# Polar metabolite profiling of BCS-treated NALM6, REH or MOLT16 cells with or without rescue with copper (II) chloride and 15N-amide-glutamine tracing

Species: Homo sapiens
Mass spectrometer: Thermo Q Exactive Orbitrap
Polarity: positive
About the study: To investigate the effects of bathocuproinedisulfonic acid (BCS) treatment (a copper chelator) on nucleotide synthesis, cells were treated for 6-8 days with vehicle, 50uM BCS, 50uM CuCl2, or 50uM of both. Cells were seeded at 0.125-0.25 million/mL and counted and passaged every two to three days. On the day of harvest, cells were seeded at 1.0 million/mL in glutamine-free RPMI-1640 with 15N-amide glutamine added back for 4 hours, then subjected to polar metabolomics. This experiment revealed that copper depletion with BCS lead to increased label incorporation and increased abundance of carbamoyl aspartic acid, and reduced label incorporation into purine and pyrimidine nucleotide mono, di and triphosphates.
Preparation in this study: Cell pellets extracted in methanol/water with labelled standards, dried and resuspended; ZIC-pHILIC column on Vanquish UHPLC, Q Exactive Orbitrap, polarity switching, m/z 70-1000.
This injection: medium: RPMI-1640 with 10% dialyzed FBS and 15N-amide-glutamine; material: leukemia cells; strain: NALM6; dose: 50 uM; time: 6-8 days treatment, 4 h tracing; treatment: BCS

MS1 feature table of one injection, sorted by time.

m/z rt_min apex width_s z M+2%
714.722 13.91 7.2e4 29 - -
367.133 13.94 4.9e5 12 1 -
246.180 13.94 3.9e5 20 1 -
194.045 13.94 1.6e5 14 - -
286.054 13.94 1.3e5 15 - -
360.031 13.96 5.9e5 12 1 6
304.065 13.96 5.2e5 14 1 -
366.039 13.96 5.2e5 15 1 -
665.126 13.96 2.8e5 9 1 -
276.070 13.96 2.1e5 12 - -
388.021 13.96 1.7e5 15 - -
212.055 13.96 1.3e5 15 - -
258.060 13.96 1.1e5 14 - -
385.071 13.96 9.7e4 14 1 -
382.013 13.96 8.5e4 14 - -
407.053 13.96 8.2e4 14 - -
468.181 13.96 6.7e4 12 - -
710.502 13.99 9.3e4 18 - -
476.195 13.99 8.1e4 11 - -
714.889 13.99 5.9e4 21 - -
199.091 14.04 1.5e5 24 - -
84.081 14.04 1.3e5 20 - -
191.077 14.04 1.3e5 28 - -
129.102 14.06 1.4e5 28 - -
993.703 14.06 1.4e5 28 - -
136.100 14.06 1.3e5 17 - -
169.095 14.06 1.1e5 21 - -
403.046 14.06 1.1e5 20 - -
621.440 14.06 1.1e5 12 - -
714.805 14.06 7.9e4 8 - -
308.060 14.06 6.3e4 14 - -
90.095 14.09 1.2e5 18 - -
154.130 14.09 6.6e4 21 - -
154.124 14.12 2.2e5 20 - -
177.109 14.12 1.3e5 23 - -
124.041 14.35 8.4e4 72 - -
448.049 14.37 5.9e4 35 - -
70.065 14.40 2.0e5 8 - -
993.903 14.42 8.3e4 120 - -
714.806 14.45 7.5e4 12 - -
